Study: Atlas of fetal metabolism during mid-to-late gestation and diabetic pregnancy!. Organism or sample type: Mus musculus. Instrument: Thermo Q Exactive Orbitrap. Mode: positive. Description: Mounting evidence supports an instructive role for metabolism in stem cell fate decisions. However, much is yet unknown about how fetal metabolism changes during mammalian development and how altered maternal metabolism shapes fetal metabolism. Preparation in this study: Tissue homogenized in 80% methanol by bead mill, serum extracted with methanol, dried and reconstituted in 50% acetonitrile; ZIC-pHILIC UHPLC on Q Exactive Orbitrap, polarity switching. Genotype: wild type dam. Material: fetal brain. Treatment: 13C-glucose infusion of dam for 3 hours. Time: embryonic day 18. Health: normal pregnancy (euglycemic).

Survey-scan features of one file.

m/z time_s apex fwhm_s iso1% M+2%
142.0070 520 1.9e5 19 - -
142.0257 523 1.9e7 22 0 1
156.0761 523 4.0e6 69 7 -
283.0439 523 3.1e6 25 4 2
353.1122 523 9.5e5 28 11 4
143.0291 523 4.5e5 22 - -
424.0621 526 1.3e6 19 6 2
565.0808 526 5.1e5 19 11 5
706.0995 526 2.3e5 16 13 -
305.0256 529 2.4e5 25 - -
276.1540 529 2.3e5 19 12 -
223.0735 533 7.3e5 25 9 5
164.0075 533 3.5e5 37 - -
268.1012 533 2.8e5 25 11 -
234.0759 536 3.6e5 84 - -
338.0744 539 2.1e5 19 8 -
324.0572 542 2.6e5 25 10 -
308.0893 545 5.2e6 34 12 4
447.0651 545 1.1e6 16 12 3
383.1138 545 1.0e6 19 14 3
120.0652 545 4.1e5 28 5 -
402.0539 545 2.5e5 22 20 13
212.1280 545 1.9e5 60 7 -
212.0940 548 2.6e7 133 7 5
203.0517 548 9.2e6 22 7 1
244.0780 548 2.6e6 22 8 1
198.0964 548 2.2e6 19 6 1
171.1120 548 1.9e6 50 9 -
219.0254 548 3.9e5 22 - -
279.0460 548 2.0e5 16 - -
126.1022 551 7.1e5 28 6 -
243.0252 551 3.6e5 25 17 11
191.0654 551 3.6e5 19 10 -
283.0174 551 3.2e5 22 19 12
278.0621 551 2.9e5 28 19 -
618.0707 551 2.3e5 38 - -
617.9456 551 2.0e5 44 40 -
212.0595 551 1.9e5 13 8 -
618.1961 551 1.8e5 38 - -
261.0357 554 6.9e5 19 16 11
273.0355 554 2.5e5 19 29 23
291.1283 561 5.2e5 16 - -
292.1317 561 1.9e5 16 - -
584.0858 567 3.6e5 19 46 -
205.1538 570 6.1e5 22 9 -
405.0071 570 2.4e5 25 12 -
508.0005 576 4.6e6 22 13 4
570.9959 576 1.3e6 22 29 15
529.9676 576 6.9e5 19 26 16
422.0336 576 5.7e5 19 13 -
621.4408 576 4.5e5 32 - -
710.2174 576 3.7e5 38 - -
364.0631 576 3.7e5 19 14 -
212.0899 576 3.2e5 58 - -
621.5662 576 3.0e5 38 - -
525.0269 576 2.6e5 22 16 -
710.3606 576 2.5e5 35 - -
709.9311 580 4.5e5 38 7 -
710.0743 580 4.5e5 42 - -
621.3156 580 4.0e5 35 - -
212.0611 580 1.9e5 44 - -
278.0621 583 1.1e6 19 15 10
261.0357 583 6.8e5 19 17 10
243.0728 583 5.0e5 32 - -
239.1378 583 4.5e5 600 14 -
225.0147 583 3.6e5 19 15 10
621.1903 583 3.5e5 35 58 -
709.7879 583 3.3e5 35 15 -
242.6407 583 3.1e5 19 23 -
212.0858 583 2.2e5 83 - -
375.1125 583 1.9e5 16 13 -
283.0174 586 1.8e5 22 - -
175.1434 589 1.8e6 22 8 -
305.0962 595 1.9e7 19 13 3
631.1673 595 3.7e6 16 27 9
148.0598 595 1.6e6 19 7 -
408.1591 595 1.5e6 19 19 4
609.1856 595 6.2e5 13 30 10
475.2010 595 4.3e5 19 22 4
336.1382 595 2.7e5 19 14 -
626.2120 595 2.6e5 13 27 -
287.0859 595 2.3e5 19 11 -
647.1412 595 2.1e5 16 28 -
70.1292 595 2.0e5 10 - -
516.1832 595 1.8e5 19 22 -
327.0781 598 2.4e6 19 13 3
343.0519 598 5.0e5 26 13 6
404.0233 598 2.1e5 19 11 -
538.1650 602 4.1e5 23 21 5
366.1487 605 3.1e5 20 16 -
147.1121 605 2.0e5 20 6 -
613.1561 608 4.1e6 17 28 10
307.0816 608 9.1e5 13 27 -
635.1386 608 4.2e5 17 24 9
104.1069 612 2.2e6 10 - -
273.1464 615 2.2e5 24 10 5
203.1494 618 1.5e6 27 9 -
263.0859 622 1.8e5 17 11 -
104.1069 629 1.1e7 28 0 -
105.1102 629 6.4e5 28 2 -
501.9996 639 5.2e5 24 11 4
444.0291 639 4.4e5 24 13 4
210.0600 643 2.5e5 17 - -
215.0150 646 5.4e5 20 - -
216.0184 646 2.3e5 20 - -
217.0218 646 2.3e5 20 - -
189.1589 659 4.1e6 24 10 -
103.0866 663 3.0e5 27 - -
191.1382 666 5.6e5 20 8 1
133.0967 673 3.5e6 27 10 6
116.0704 673 8.9e5 27 9 4
115.0864 673 3.1e5 27 9 4
112.0868 673 1.7e5 69 7 -
189.1338 697 2.8e5 28 9 -
161.1277 704 2.5e6 25 8 -
234.0759 736 5.5e5 487 - -
169.0939 739 8.4e5 16 - -
191.0758 739 2.5e5 13 - -
358.1986 742 2.0e6 19 14 4
293.2167 742 3.8e5 13 12 -
147.1121 745 2.8e7 26 0 -
148.1154 745 1.9e6 26 2 -
130.0858 745 1.6e6 26 8 -
490.1631 745 1.8e5 26 21 -
184.0725 748 3.1e5 33 - -
147.1312 748 2.5e5 19 7 -
212.0899 748 2.1e5 44 - -
147.1058 748 1.9e5 30 - -
147.0917 748 1.9e5 23 - -
322.0752 752 1.4e7 20 13 3
468.1800 752 4.6e6 17 19 5
304.0646 752 5.2e5 17 13 4
789.2479 752 2.5e5 13 31 12
339.1015 752 2.2e5 17 16 -
344.0569 755 2.2e6 23 13 3
665.1252 755 1.3e6 17 27 9
660.1697 755 5.0e5 17 25 10
425.1379 755 4.2e5 20 16 -
360.0307 755 4.2e5 20 10 7
246.1800 759 2.4e6 23 11 1
555.1440 759 4.5e5 23 22 5
386.2046 778 2.2e5 27 19 -
175.0932 778 1.8e5 20 10 -
175.1181 782 2.2e7 30 9 2
176.1157 782 3.1e5 30 7 4
197.1000 782 2.8e5 27 9 3
164.0661 792 2.1e5 446 13 15
137.0704 795 2.8e5 31 8 -
189.1338 816 2.2e6 25 8 -
104.0705 834 5.6e5 300 - -
257.9314 834 2.8e5 29 - -
274.9087 1099 3.2e5 35 3 -
318.8982 1099 2.8e5 38 4 -
128.9530 1102 2.3e6 24 1 1
168.9452 1102 1.3e6 35 1 1
234.9166 1102 5.6e5 38 2 1
296.9164 1102 3.1e5 38 4 -
184.9191 1116 3.6e5 18 - -
144.9267 1119 1.3e6 24 1 7
94.9296 1123 4.8e5 10 - -
200.8929 1123 3.0e5 27 - -
138.9188 1130 4.6e5 14 - -
78.9559 1133 4.2e5 34 - -
160.9005 1137 2.3e6 31 1 15
94.9296 1137 2.2e6 17 - -
216.8666 1137 3.6e5 31 - -
96.9277 1137 3.6e5 27 - -
298.8117 1137 2.1e5 41 - -
260.8561 1137 1.8e5 31 - -
176.8744 1140 3.9e6 27 1 23
250.0496 1140 1.5e6 72 7 8
276.8300 1140 3.5e5 27 - -
232.8404 1140 1.9e5 27 - -
338.8299 1140 1.8e5 27 - -
144.9268 1202 2.4e5 38 - -
234.0759 1367 6.9e5 171 7 -
276.1943 1374 4.7e5 23 19 -
279.1575 1374 2.5e5 23 19 -
149.0226 1374 1.8e5 23 8 -
228.1947 1377 7.5e5 27 13 -
400.2419 1377 2.1e5 27 19 -
338.3396 1377 2.0e5 20 23 -
237.1949 1380 2.2e5 23 16 -
202.1792 1391 6.1e5 41 11 -
274.2723 1391 3.7e5 17 16 -
246.2413 1391 2.6e5 17 14 -
